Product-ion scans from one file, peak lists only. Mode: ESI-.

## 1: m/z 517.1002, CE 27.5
72.9918 <12>
109.0283 <78>
121.0282 <9>
123.0440 <44>
145.0285 <7>
147.0442 <7>
151.0393 <11>
163.0392 <14>
181.0498 <41>
189.0182 <10>
191.0343 <38>
253.0340 <10>
263.0584 <10>
517.1006 <100>

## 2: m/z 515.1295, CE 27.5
82.9529 <59>
83.0237 <36>
97.0032 <21>
151.0032 <21>
178.9979 <21>
217.0256 <24>
227.0346 <32>
255.0295 <45>
284.0328 <51>
285.0402 <53>
309.0407 <21>
351.0620 <29>
431.0985 <100>
515.1279 <22>

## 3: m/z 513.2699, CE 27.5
59.0125 <38>
71.0125 <54>
73.0282 <20>
85.0282 <19>
89.0232 <40>
99.0075 <17>
101.0232 <36>
113.0233 <17>
119.0339 <6>
131.0341 <8>
149.0445 <23>
161.0446 <16>
381.2276 <27>
513.2701 <100>

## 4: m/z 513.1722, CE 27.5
59.0124 <41>
71.0127 <25>
72.9917 <17>
89.0230 <22>
96.9590 <36>
103.0025 <28>
146.9925 <18>
231.1141 <32>
270.0377 <27>
271.0462 <25>
271.1084 <33>
451.1714 <26>
454.0986 <54>
513.1727 <100>

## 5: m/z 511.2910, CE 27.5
81.0333 <2>
83.0491 <7>
125.0963 <2>
163.1118 <5>
165.1270 <3>
171.1018 <27>
209.1177 <100>
210.1210 <6>
227.1283 <9>
247.1338 <7>
265.1445 <2>
449.2515 <3>
475.2711 <2>
493.2787 <2>

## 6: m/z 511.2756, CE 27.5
59.0125 <67>
71.0125 <41>
73.0282 <19>
83.0126 <14>
85.0282 <24>
99.0075 <7>
101.0232 <48>
113.0233 <15>
161.0447 <12>
209.1178 <7>
305.1968 <81>
306.2006 <6>
451.2544 <100>
452.2576 <12>

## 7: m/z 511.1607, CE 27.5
63.0228 <2>
65.0018 <2>
83.0126 <3>
107.0126 <4>
124.0152 <2>
125.0233 <6>
151.0027 <15>
152.0106 <5>
169.0130 <3>
178.9978 <8>
209.1173 <3>
337.0720 <4>
365.1037 <3>
511.1606 <100>

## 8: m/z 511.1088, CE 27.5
63.9583 <87>
254.2571 <97>
269.3087 <92>
437.3246 <100>

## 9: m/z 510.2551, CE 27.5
59.0125 <5>
61.9870 <100>
450.2690 <3>

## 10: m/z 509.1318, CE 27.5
59.0125 <8>
71.0126 <7>
123.0077 <7>
125.0233 <38>
134.0363 <7>
135.0442 <12>
168.0055 <15>
169.0133 <42>
211.0242 <52>
271.0458 <100>
272.0496 <6>
331.0667 <15>
461.1818 <29>
509.1307 <26>

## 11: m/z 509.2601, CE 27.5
59.0125 <100>
71.0125 <33>
73.0282 <30>
85.0282 <15>
87.0074 <9>
89.0232 <30>
101.0232 <55>
103.0388 <21>
119.0339 <15>
131.0339 <12>
143.0341 <15>
163.0602 <74>
205.0710 <29>
449.2397 <17>

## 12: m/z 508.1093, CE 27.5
59.0125 <7>
61.9870 <100>
71.0125 <4>
73.0283 <2>
89.0231 <3>
101.0232 <4>
163.0605 <5>
241.0506 <5>
269.0453 <9>
298.0481 <8>
299.0552 <7>
445.1137 <17>

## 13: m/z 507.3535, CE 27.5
59.0125 <29>
71.0125 <46>
73.0282 <13>
83.0125 <8>
85.0282 <23>
89.0231 <10>
99.0075 <5>
101.0232 <32>
113.0232 <17>
119.0338 <4>
159.0289 <4>
161.0445 <11>
345.3009 <17>
507.3533 <100>

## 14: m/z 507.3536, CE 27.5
59.0125 <42>
71.0125 <68>
73.0282 <19>
83.0126 <10>
85.0282 <31>
89.0231 <17>
99.0075 <9>
101.0232 <50>
113.0233 <27>
119.0339 <7>
135.0441 <8>
161.0446 <27>
345.3006 <15>
507.3533 <100>

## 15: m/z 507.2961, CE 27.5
117.0334 <21>
119.0491 <31>
121.0284 <4>
145.0285 <100>
146.0318 <5>
163.0391 <22>
287.2224 <9>
415.2486 <13>
433.2593 <19>
434.2609 <2>
507.2960 <69>

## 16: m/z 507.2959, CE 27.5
117.0334 <22>
119.0491 <32>
121.0285 <4>
145.0285 <100>
146.0319 <4>
163.0391 <21>
287.2225 <8>
415.2486 <14>
433.2591 <18>
434.2621 <2>
507.2959 <66>

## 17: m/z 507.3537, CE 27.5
57.0332 <5>
59.0125 <31>
71.0125 <54>
73.0282 <17>
83.0126 <9>
85.0282 <27>
89.0232 <11>
99.0076 <7>
101.0232 <42>
113.0233 <22>
159.0291 <7>
161.0447 <21>
345.3008 <14>
507.3535 <100>

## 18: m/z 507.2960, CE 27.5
117.0335 <21>
119.0491 <31>
121.0285 <4>
145.0285 <100>
146.0319 <4>
163.0392 <21>
287.2228 <8>
415.2487 <15>
416.2524 <2>
433.2594 <17>
434.2637 <2>
507.2961 <65>

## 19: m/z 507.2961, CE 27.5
117.0335 <20>
119.0492 <29>
121.0282 <4>
145.0285 <100>
146.0317 <4>
163.0391 <21>
284.0333 <3>
287.2229 <8>
298.0486 <4>
299.0552 <2>
415.2488 <15>
416.2513 <2>
433.2586 <18>
507.2960 <65>

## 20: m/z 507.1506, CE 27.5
57.0332 <9>
59.0125 <4>
71.0125 <5>
107.0127 <8>
121.0284 <4>
123.0076 <13>
125.0233 <49>
139.0026 <4>
151.0027 <8>
169.0133 <60>
178.0629 <4>
193.0864 <5>
313.0564 <16>
507.1506 <100>

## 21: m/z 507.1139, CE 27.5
59.0124 <12>
107.0125 <9>
123.0075 <8>
125.0232 <72>
134.0361 <25>
149.0597 <10>
151.0026 <7>
169.0133 <84>
178.0262 <21>
193.0498 <28>
197.0961 <9>
257.1184 <9>
313.0563 <45>
507.1137 <100>

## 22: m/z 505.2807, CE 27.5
59.0125 <2>
117.0334 <21>
119.0491 <33>
121.0285 <3>
145.0285 <100>
146.0319 <4>
163.0391 <22>
267.1967 <2>
285.2072 <8>
413.2329 <14>
431.2434 <16>
505.2805 <63>

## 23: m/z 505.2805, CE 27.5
59.0124 <2>
117.0334 <24>
119.0491 <34>
121.0284 <4>
145.0284 <100>
146.0319 <4>
163.0390 <24>
285.2070 <9>
413.2330 <14>
431.2433 <17>
432.2464 <3>
505.2802 <63>

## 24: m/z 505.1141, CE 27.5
78.9577 <3>
121.0284 <100>
122.0317 <4>
181.0650 <3>
197.0601 <3>
225.0548 <2>
277.2172 <11>
278.2206 <17>
279.2235 <20>
280.2268 <3>
313.0720 <6>
417.0979 <10>
505.1143 <7>

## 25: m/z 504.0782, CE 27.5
61.9871 <8>
109.0283 <7>
123.0441 <3>
125.0233 <51>
137.0232 <7>
149.0235 <3>
151.0392 <4>
169.0134 <100>
170.0168 <5>
203.0706 <3>
245.0812 <7>
271.0612 <5>
289.0716 <36>
441.0822 <30>

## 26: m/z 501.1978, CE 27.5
59.0125 <8>
71.0125 <8>
89.0231 <4>
101.0232 <4>
107.0127 <5>
123.0077 <16>
125.0233 <20>
139.0026 <4>
145.0285 <7>
151.0026 <10>
168.0058 <5>
169.0134 <28>
211.0238 <4>
501.1975 <100>

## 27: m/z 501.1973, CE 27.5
59.0124 <8>
71.0124 <7>
101.0233 <4>
107.0126 <6>
123.0076 <18>
125.0233 <25>
139.0026 <5>
140.0105 <5>
151.0026 <12>
168.0056 <6>
169.0133 <33>
211.0241 <6>
271.0456 <5>
501.1974 <100>

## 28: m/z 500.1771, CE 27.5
59.0125 <92>
71.0125 <74>
73.0281 <25>
85.0281 <28>
89.0231 <43>
97.0283 <12>
101.0232 <49>
103.0387 <36>
119.0339 <18>
125.0233 <56>
163.0602 <48>
169.0134 <11>
307.1030 <100>
440.1542 <10>

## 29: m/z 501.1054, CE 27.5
58.0046 <10>
72.9917 <6>
93.0333 <12>
107.0490 <14>
112.9869 <8>
119.0491 <8>
147.0441 <11>
149.0600 <10>
163.0391 <5>
165.0547 <97>
166.0580 <6>
193.0495 <8>
263.0578 <18>
501.1059 <100>

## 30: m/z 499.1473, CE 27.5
78.9577 <15>
96.9588 <100>
96.9681 <25>
98.0235 <7>

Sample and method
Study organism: Cheniella glauca
MS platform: Q Exactive
Project: Reference metabolome of Cheniella glauca, several tissues, redundant spectra removed
